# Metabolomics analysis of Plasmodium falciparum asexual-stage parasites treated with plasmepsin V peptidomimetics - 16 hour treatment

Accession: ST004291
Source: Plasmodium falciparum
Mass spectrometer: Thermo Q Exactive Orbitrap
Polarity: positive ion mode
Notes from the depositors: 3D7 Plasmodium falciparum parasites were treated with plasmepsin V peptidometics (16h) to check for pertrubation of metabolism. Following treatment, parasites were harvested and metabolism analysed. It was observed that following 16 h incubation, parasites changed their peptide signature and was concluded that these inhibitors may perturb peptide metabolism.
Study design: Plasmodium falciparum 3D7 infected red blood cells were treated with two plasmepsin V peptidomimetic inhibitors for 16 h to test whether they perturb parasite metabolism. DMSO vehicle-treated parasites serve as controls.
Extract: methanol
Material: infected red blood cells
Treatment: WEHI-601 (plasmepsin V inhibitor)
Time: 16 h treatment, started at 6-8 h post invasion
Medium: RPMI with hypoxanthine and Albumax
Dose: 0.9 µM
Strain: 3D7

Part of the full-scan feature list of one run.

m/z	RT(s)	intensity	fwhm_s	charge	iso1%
363.244	479	4.2e4	10	-	-
106.971	480	8.8e4	61	-	-
340.328	480	6.8e4	7	-	-
633.849	480	5.1e4	11	-	-
227.213	480	4.7e4	6	-	-
453.450	480	4.7e4	9	-	-
622.356	480	4.5e4	10	-	-
128.940	480	3.8e4	18	-	-
239.127	480	3.7e4	7	-	-
703.570	480	3.6e4	9	-	-
486.868	481	2.3e5	98	-	-
1220.720	481	8.5e4	27	-	-
158.154	481	5.5e4	6	-	-
145.097	481	5.3e4	6	-	-
832.310	481	5.3e4	4	-	-
1158.719	481	4.7e4	19	-	-
581.838	481	4.0e4	16	-	-
600.404	481	3.4e4	19	-	-
212.936	482	2.8e5	118	-	-
194.067	482	1.3e5	10	-	-
128.070	482	5.9e4	11	-	-
692.422	482	4.9e4	8	-	-
475.873	482	4.3e4	17	-	-
549.868	482	4.0e4	5	-	-
103.050	483	6.2e4	10	-	-
1083.753	483	4.3e4	7	-	-
969.275	483	3.8e4	6	-	-
749.797	483	3.4e4	10	-	-
358.892	484	1.5e5	99	-	-
698.790	484	7.7e4	13	-	-
1105.736	484	6.7e4	22	-	-
990.754	484	5.8e4	27	-	-
327.008	484	5.8e4	32	-	-
363.147	484	5.1e4	11	-	-
379.148	484	4.2e4	12	-	-
207.124	484	4.0e4	24	-	-
917.764	484	3.6e4	7	-	-
177.055	484	3.5e4	24	-	-
611.867	484	3.3e4	22	-	-
1147.725	485	4.9e4	6	-	-
759.318	485	3.9e4	8	-	-
695.850	485	3.5e4	12	-	-
398.884	486	5.7e4	24	-	-
843.802	486	3.4e4	16	-	-
758.819	487	1.8e5	122	-	-
592.831	487	6.7e4	41	-	-
128.936	487	4.9e4	5	-	-
1032.751	487	4.8e4	21	-	-
233.157	487	3.4e4	13	-	-
738.811	488	1.3e5	110	-	-
906.774	488	8.8e4	60	-	-
361.139	488	8.5e4	13	-	-
559.855	488	7.2e4	10	-	-
244.081	488	6.2e4	14	-	-
392.286	488	6.1e4	5	-	-
1116.730	488	5.6e4	11	-	-
341.885	488	4.2e4	31	-	-
257.150	488	4.0e4	5	-	-
1011.767	488	3.9e4	9	-	-
266.063	488	3.3e4	7	-	-
654.828	489	1.9e5	109	-	-
453.257	489	4.4e4	11	-	-
707.809	489	4.3e4	19	-	-
717.830	489	4.0e4	16	-	-
121.072	489	3.5e4	9	-	-
614.809	491	6.7e4	14	-	-
231.185	491	6.1e4	6	-	-
481.683	491	5.5e4	9	-	-
128.971	491	4.1e4	9	-	-
114.055	492	1.4e5	17	-	-
853.791	492	1.1e5	39	-	-
685.828	492	1.0e5	29	-	-
130.966	492	7.7e4	15	-	-
340.336	492	6.6e4	14	-	-
247.191	492	6.1e4	9	-	-
284.222	492	5.5e4	9	-	-
670.441	492	5.2e4	9	-	-
835.664	492	4.9e4	13	-	-
453.461	492	4.4e4	8	-	-
227.128	492	4.3e4	13	-	-
968.774	493	1.9e5	120	-	-
948.768	493	6.5e4	12	-	-
170.060	493	6.0e4	13	-	-
193.143	493	4.9e4	5	-	-
132.964	493	4.3e4	8	-	-
1052.758	494	1.6e5	120	-	-
144.080	494	1.2e5	13	-	-
579.864	494	1.2e5	38	-	-
1011.265	494	4.6e4	9	-	-
162.039	494	4.5e4	8	-	-
928.756	494	4.2e4	14	-	-
259.165	494	4.0e4	25	-	-
143.073	494	4.0e4	13	-	-
146.060	494	8.8e4	11	-	-
537.873	494	7.4e4	10	-	-
226.180	494	4.3e4	27	-	-
373.232	494	4.0e4	12	-	-
269.126	495	1.1e5	11	-	-
112.087	495	1.1e5	83	-	-
590.855	495	1.1e5	107	-	-
